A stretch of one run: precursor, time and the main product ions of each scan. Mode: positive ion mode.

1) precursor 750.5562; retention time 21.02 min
M/Z | Intensity
:--- | :---
95.0852 | 6
119.0850 | 4
121.1010 | 3
145.1011 | 3
146.9817 | 70
184.0732 | 100
185.0768 | 21
186.0773 | 7
266.2838 | 3
359.2580 | 7
361.2727 | 8
387.2890 | 12
390.2820 | 4
495.2681 | 3
551.3304 | 4
603.5344 | 10
604.5385 | 15
625.5192 | 8
626.5191 | 26

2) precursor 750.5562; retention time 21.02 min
M/Z | Intensity
:--- | :---
183.9478 | 20
185.0383 | 4
359.2709 | 4
361.2429 | 5
364.1301 | 16
387.2044 | 7
390.1396 | 29
392.1999 | 14
603.5262 | 3
609.4480 | 5
625.4183 | 92
626.4059 | 100
663.3377 | 13
706.4694 | 4
707.3795 | 4
732.4959 | 8

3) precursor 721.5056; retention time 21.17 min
M/Z | Intensity
:--- | :---
184.0731 | 100
185.0767 | 28
186.0775 | 15

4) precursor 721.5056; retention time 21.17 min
M/Z | Intensity
:--- | :---
184.0317 | 100
185.1192 | 31
186.0469 | 14
479.3958 | 4
480.3309 | 5
597.5177 | 6
661.5119 | 6
704.6826 | 3
721.5088 | 7

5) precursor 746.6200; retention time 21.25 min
M/Z | Intensity
:--- | :---
184.0310 | 100
185.0142 | 16
605.5359 | 18
728.5944 | 11

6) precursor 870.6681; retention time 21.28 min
M/Z | Intensity
:--- | :---
124.9999 | 4
184.0731 | 100
310.0030 | 7

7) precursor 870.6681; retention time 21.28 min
M/Z | Intensity
:--- | :---
183.9840 | 4
810.4151 | 7
811.5070 | 13
812.5399 | 100
852.4385 | 7

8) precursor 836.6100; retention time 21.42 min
M/Z | Intensity
:--- | :---
183.9792 | 62
651.4991 | 3
652.4592 | 13
653.4807 | 24
775.5498 | 7
776.4474 | 63
777.4276 | 100
818.5555 | 4

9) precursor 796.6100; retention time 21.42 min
M/Z | Intensity
:--- | :---
184.0099 | 100
184.9956 | 15
526.2888 | 6
527.2555 | 8
613.5560 | 4
736.5239 | 4
737.4669 | 15

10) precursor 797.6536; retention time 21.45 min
M/Z | Intensity
:--- | :---
183.9700 | 100
184.9796 | 9
414.2598 | 4
657.4205 | 14
675.4740 | 6
738.5272 | 5
755.3958 | 75
779.5652 | 7
780.5466 | 15

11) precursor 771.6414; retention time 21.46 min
M/Z | Intensity
:--- | :---
184.0270 | 100
184.8962 | 4
711.4667 | 11
712.4869 | 3
753.5812 | 14

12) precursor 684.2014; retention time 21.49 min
M/Z | Intensity
:--- | :---
147.0656 | 8
149.0449 | 30
167.0554 | 4
207.0325 | 8
221.0845 | 46
223.0638 | 7
225.0430 | 29
239.0952 | 15
266.9991 | 9
281.0512 | 19
285.0099 | 19
295.1036 | 4
299.0618 | 14
341.0178 | 100
355.0702 | 69
359.0287 | 79
400.9846 | 18
415.0364 | 4
418.9950 | 6
429.0886 | 44
475.0035 | 9
489.0559 | 3

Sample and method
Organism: Homo sapiens
Acquired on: LTQ Velos ETD
Method: LC-MS/MS lipidomics, positive mode
Material: blood plasma
Clinical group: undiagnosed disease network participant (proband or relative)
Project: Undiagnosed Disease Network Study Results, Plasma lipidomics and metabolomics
